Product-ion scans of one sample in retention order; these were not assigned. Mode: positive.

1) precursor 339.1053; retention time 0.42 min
strong (>30%): 180.0879
medium (5-30%): 339.1044 178.0509 134.0580
weak (<5%): 160.0431 116.0713 337.1056 142.0633

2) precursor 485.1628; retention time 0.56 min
strong (>30%): 485.1628
medium (5-30%): 158.0820 323.1091 112.0743 120.0820
weak (<5%): 166.0860 324.1187 260.0987 322.0813

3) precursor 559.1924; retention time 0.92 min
strong (>30%): 188.0704
medium (5-30%): 205.0966 189.0741 146.0600
weak (<5%): 159.0914 206.0982 163.0400 132.0822 557.1494 189.0329 144.0771

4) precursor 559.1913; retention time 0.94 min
strong (>30%): 188.0698
medium (5-30%): 205.0969 189.0738 146.0600
weak (<5%): 206.0991 159.0901 163.0385 144.0811 170.0607

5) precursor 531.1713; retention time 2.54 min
strong (>30%): 207.0653
medium (5-30%): 160.0747 208.0694 175.0362 207.0336 186.0805 127.0368

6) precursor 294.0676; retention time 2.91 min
strong (>30%): 237.0282 207.0645 147.0439 175.0384 219.0169 279.0365
medium (5-30%): 201.0063 119.0492 98.9762 255.0381 261.0307 110.9760 177.0071 189.0086 179.0704 208.0669 146.9946 91.0543

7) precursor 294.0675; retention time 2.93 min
strong (>30%): 237.0282 207.0643 219.0166 175.0391 147.0438 279.0395
medium (5-30%): 119.0480 201.0060 255.0386 128.9839 110.9751 146.9966 176.0428 148.0464 179.0684 158.9949 98.9762 116.9849

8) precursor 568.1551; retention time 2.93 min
strong (>30%): 347.0947 207.0642
medium (5-30%): 279.0379 145.0486 225.0748 208.0679 348.0967 175.0385 127.0386 363.0595 219.0182 237.0279 85.0290 177.0060 259.0800 499.1095
weak (<5%): 158.9969 261.0291

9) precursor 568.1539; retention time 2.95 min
strong (>30%): 347.0948 207.0648
medium (5-30%): 145.0496 279.0378 348.0984 225.0745 208.0688 175.0390
weak (<5%): 219.0176 363.0569 127.0394 259.0783 85.0278 499.1102 261.0265 177.0062 237.0260 109.0284

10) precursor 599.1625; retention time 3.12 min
strong (>30%): 443.0866 207.0645
medium (5-30%): 175.0386 425.0736 444.0869 208.0674 237.0287 485.0969 317.0575 461.0942 359.0636 219.0145
weak (<5%): 299.0429 341.0552 357.0847 445.0843 147.0431 409.1123

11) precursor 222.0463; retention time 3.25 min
strong (>30%): 147.0441 119.0489 91.0552 149.0229 192.0425 175.0375 164.0466
medium (5-30%): 118.0411 132.0215 207.0686 135.0430 157.0392 179.0697 136.0524 121.0287 177.0133 146.0370 163.0401

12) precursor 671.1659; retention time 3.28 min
strong (>30%): 207.0649 287.0559
medium (5-30%): 569.1147 208.0683 175.0380 425.0760 379.0310 381.0701 219.0181 487.0600 237.0281 85.0287 587.1320 505.0711 443.0872 649.1090 428.0918 509.1103

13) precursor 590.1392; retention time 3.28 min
strong (>30%): 207.0649
medium (5-30%): 379.0329 287.0539 361.0252 175.0387 403.0334 208.0701 381.0714 237.0259 487.0528 505.0664 351.1105 343.0149
weak (<5%): 219.0211 443.0849 288.0615 425.0735 369.1158

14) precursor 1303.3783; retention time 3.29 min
strong (>30%): 207.0648 531.1713
medium (5-30%): 532.1749 369.1179 287.0548 208.0683 351.1075
weak (<5%): 370.1211 533.1748 175.0396 288.0588 225.0745 352.1116 449.1124

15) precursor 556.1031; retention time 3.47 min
strong (>30%): 162.0369
medium (5-30%): 163.0404 127.0371 410.0901 159.0281 145.0490 231.0493
weak (<5%): 164.0347 105.0185 147.0223 411.0971 213.0372 109.0290 85.0301

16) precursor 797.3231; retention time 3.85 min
strong (>30%): 468.2130 327.1338 287.1388
medium (5-30%): 494.1898 469.2158 328.1358 353.1130 512.2014 303.1360 288.1411 207.0651 285.1227 573.2759 674.2637 735.3261 470.2166 513.1947 495.1997

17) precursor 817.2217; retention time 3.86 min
strong (>30%): 207.0648 369.1172 287.0536
medium (5-30%): 351.1097 208.0663 774.3725 370.1174 775.3278 175.0420 775.3807
weak (<5%): 200.0681 720.3364 225.0749 202.1070 652.2571 653.2497 291.0849

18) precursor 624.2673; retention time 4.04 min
strong (>30%): 622.0286
medium (5-30%): 540.0061
weak (<5%): 558.0175 477.9882 475.9942 393.9708 455.9885 415.9707 413.9749 541.0099

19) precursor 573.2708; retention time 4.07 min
strong (>30%): 311.1384 450.2032 309.1230 310.1285
medium (5-30%): 312.1434 451.2056 265.1332 452.2137 433.2003 573.2679 432.1918
weak (<5%): 266.1407 453.2186 207.0641 313.1484 297.1248 252.1230 414.1837

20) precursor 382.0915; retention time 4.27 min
strong (>30%): 177.0546 237.0261 175.0387 219.0175 145.0286 279.0381 207.0637
medium (5-30%): 147.0439 201.0087 177.0055 158.9964 255.0360 98.9755 117.0323 238.0316 189.0067 178.0534 161.0107

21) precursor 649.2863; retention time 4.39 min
strong (>30%): 482.2298 337.1062 333.0626 341.1485 483.2334 327.1318
medium (5-30%): 508.2094 367.1294 342.1546 334.0669 338.1070 328.1410 287.1385 335.0569 207.0644 509.2045 368.1307 432.1930

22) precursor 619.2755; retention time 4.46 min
strong (>30%): 540.0065 452.2174 339.1335 311.1386 477.9880 337.1183 558.0162
medium (5-30%): 313.1553 312.1439 460.1866 338.1245 475.9939 453.2216 478.1978 455.9873 601.2664 340.1371 164.0709

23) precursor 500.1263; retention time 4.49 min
strong (>30%): 207.0642 175.0381 177.0545
medium (5-30%): 147.0425 317.0561 425.0745 299.0401 208.0672 281.0356 145.0267 426.0820 318.0626 341.0547 284.0106 383.0657 367.0679 443.0839 176.0400

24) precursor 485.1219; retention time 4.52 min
strong (>30%): 177.0533 207.0639 145.0278 317.0551 425.0768
medium (5-30%): 175.0370 178.0588 147.0451 407.0677 299.0442 281.0314 443.0803 149.0611 426.0778 355.0700 208.0647 287.0414 323.0360

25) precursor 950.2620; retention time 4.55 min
strong (>30%): 729.2004 207.0647 369.1183
medium (5-30%): 730.2031 177.0543 351.1086 759.2072 370.1198 731.2114 339.1039
weak (<5%): 535.1440 208.0666 352.1083 127.0412 225.0786 745.1602 707.2115 321.0940

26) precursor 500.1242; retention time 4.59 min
strong (>30%): 207.0645 175.0389 147.0432
medium (5-30%): 208.0701 425.0712 317.0533 177.0541 119.0489 299.0409 281.0328 341.0604 383.0681 407.0618 237.0288 313.0527 145.0275 323.0466 263.0258

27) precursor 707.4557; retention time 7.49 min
strong (>30%): 707.4551
weak (<5%): 227.2016 228.2037 229.2094

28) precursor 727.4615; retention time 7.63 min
strong (>30%): 727.4606

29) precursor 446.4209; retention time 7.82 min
strong (>30%): 446.4214 384.3831
medium (5-30%): 444.3391 385.3875 443.3355 132.1004 340.3486
weak (<5%): 194.1416

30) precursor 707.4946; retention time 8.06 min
strong (>30%): 707.4915
weak (<5%): 133.0890 291.2396

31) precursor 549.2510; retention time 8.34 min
strong (>30%): 549.2477
medium (5-30%): 521.2552 522.2550 493.2654

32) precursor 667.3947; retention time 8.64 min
strong (>30%): 541.3851 667.3917 148.9966 542.3907
medium (5-30%): 519.4043 622.0343 167.0050 465.2318 543.3889 149.1321 520.4085

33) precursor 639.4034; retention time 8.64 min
strong (>30%): 639.4024
medium (5-30%): 581.3607 582.3638 475.2773
weak (<5%): 547.3402 489.2917 510.4535 621.3817 534.3239 533.3221 622.3971 637.3930 181.1184 583.3713

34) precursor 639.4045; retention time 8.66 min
strong (>30%): 639.4016 581.3594
medium (5-30%): 582.3615 547.3374
weak (<5%): 621.3921 533.3174 489.2962 181.1240 475.2924 622.3922 637.3837 240.1967 519.4077 490.2972 163.1136 511.4586

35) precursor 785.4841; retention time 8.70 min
strong (>30%): 785.4822
medium (5-30%): 491.2594 184.0731
weak (<5%): 535.2889 783.4649 335.2552 492.2632 623.4149 185.0412

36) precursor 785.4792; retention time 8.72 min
strong (>30%): 785.4794
medium (5-30%): 184.0732 491.2692 783.4610 507.2555

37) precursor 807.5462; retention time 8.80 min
strong (>30%): 807.5436
weak (<5%): 539.2388

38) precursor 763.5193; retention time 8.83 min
strong (>30%): 763.5178
medium (5-30%): 307.2258 593.2687 581.4155 275.2030 594.2760
weak (<5%): 582.4233 349.2392 219.1765 283.2632 275.1543 335.2563

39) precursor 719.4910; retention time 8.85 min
strong (>30%): 719.4924
weak (<5%): 285.2678 716.4653 284.2624

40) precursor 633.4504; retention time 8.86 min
strong (>30%): 631.4395
medium (5-30%): 221.1519 181.1229 633.4531 287.2029
weak (<5%): 352.2491 185.1166 121.0999 199.1494 133.1000 157.0987 288.2029 507.3951 299.2038 159.1182 143.1063 196.1229 300.2075

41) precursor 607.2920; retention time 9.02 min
strong (>30%): 607.2917
medium (5-30%): 533.2552 535.2699
weak (<5%): 534.2587 536.2726 460.2256 461.2306 519.2410 578.2551 447.2191 462.2393 537.2770 506.2323 579.2653

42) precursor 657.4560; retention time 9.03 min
strong (>30%): 657.4562
medium (5-30%): 272.1864 529.3885 534.4101 254.1734
weak (<5%): 337.2770 183.0428 518.3970 517.3862

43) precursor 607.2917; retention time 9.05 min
strong (>30%): 607.2908
medium (5-30%): 533.2552 535.2676 534.2562
weak (<5%): 309.2796 536.2722 578.2476 461.2328 460.2183 310.2800 563.3113 537.2751 506.2218 519.2390 561.2511 517.2635 487.2503 579.3021

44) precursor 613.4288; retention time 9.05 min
strong (>30%): 613.4304
medium (5-30%): 610.3074
weak (<5%): 145.1005 221.1539 611.4009 197.1333 611.9070 185.1179 209.1318 133.1017 160.0899 173.1315 251.0953

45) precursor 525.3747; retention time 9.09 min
strong (>30%): 525.3774 522.5940
medium (5-30%): 523.6019

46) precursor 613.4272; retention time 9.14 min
strong (>30%): 613.4282
medium (5-30%): 611.4644
weak (<5%): 159.1174 133.0919 519.4206

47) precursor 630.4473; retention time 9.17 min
strong (>30%): 575.2662
medium (5-30%): 607.2916 547.2673 576.2715 589.2442
weak (<5%): 561.2519 579.2596 447.2118 181.1216 505.3910 389.2558 474.2090

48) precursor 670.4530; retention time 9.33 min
strong (>30%): 670.4563
medium (5-30%): 667.3992 543.4001 148.9996
weak (<5%): 650.2707 575.4984 544.4127 668.4149 155.0079

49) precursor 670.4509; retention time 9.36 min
strong (>30%): 670.4557
medium (5-30%): 543.4083 667.3996 149.0024 668.4506 575.5002
weak (<5%): 543.3617 503.3080

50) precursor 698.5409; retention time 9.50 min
strong (>30%): 311.2943 575.5058
medium (5-30%): 576.5128 312.2925 599.5110 313.3003

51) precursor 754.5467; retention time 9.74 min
strong (>30%): 754.5449
medium (5-30%): 184.0730
weak (<5%): 625.4492 752.5185 81.0706 317.2491 627.4590 291.1943 121.1000

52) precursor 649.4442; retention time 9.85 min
strong (>30%): 523.4348 524.4398
medium (5-30%): 339.2903 149.1315 241.1807 183.0400 525.4386 265.2480 520.4042 95.0864
weak (<5%): 167.1428 340.2909 521.4150 646.4150 259.1903 109.0991 185.1537 135.1164

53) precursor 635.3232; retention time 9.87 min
strong (>30%): 635.3231
medium (5-30%): 561.2859 562.2893 563.3017
weak (<5%): 607.2902 564.3018 533.2570 461.2338 589.2815 460.2303 608.2952 590.2856 535.2734 534.2597 459.2192 565.3072

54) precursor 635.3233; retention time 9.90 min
strong (>30%): 635.3228
medium (5-30%): 561.2874 562.2910 563.2980
weak (<5%): 564.3029 607.2953 460.2230 533.2574 461.2378 608.3000 462.2382 589.2788 459.2192 487.2521 534.2576 447.2195 590.2828 565.3047

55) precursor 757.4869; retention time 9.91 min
strong (>30%): 757.4952
medium (5-30%): 184.0720 755.4544 491.2597 479.2681 531.4053
weak (<5%): 507.2856 492.2626 629.4519 575.5074 337.2721 532.4007 519.2910 754.5416 117.0905 121.1022 493.2723 611.4542

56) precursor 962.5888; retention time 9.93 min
strong (>30%): 962.5889
medium (5-30%): 683.3603
weak (<5%): 681.3453 684.3616 682.3478 335.2569 337.2691

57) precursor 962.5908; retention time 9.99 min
strong (>30%): 962.5890
medium (5-30%): 683.3610 681.3459
weak (<5%): 959.5701 682.3464 960.5721 799.5285 684.3686 337.2699

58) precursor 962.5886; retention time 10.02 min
strong (>30%): 962.5901
medium (5-30%): 959.5696 960.5715 681.3486
weak (<5%): 683.3499 799.5364 335.2545 684.3699 682.3519 238.1425 559.4817

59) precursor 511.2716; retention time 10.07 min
strong (>30%): 508.5836 509.5826
medium (5-30%): 508.5172
weak (<5%): 509.5164 509.3163

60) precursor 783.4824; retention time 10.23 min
strong (>30%): 277.1794 611.4301 612.4337
medium (5-30%): 657.4728 249.1844 137.0586 184.0727 278.1807 295.1901 231.1730 613.4368 658.4766 335.2563
weak (<5%): 111.0450 351.2112 185.0759 135.1161 599.5016

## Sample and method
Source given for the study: food metagenome
Mass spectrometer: maXis
Preparation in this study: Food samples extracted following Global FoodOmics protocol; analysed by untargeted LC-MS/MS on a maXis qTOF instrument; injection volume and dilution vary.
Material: Cut N Clean Greens Kale
Method: dilution 1x
Study: GFOP - subsets - Qemistree
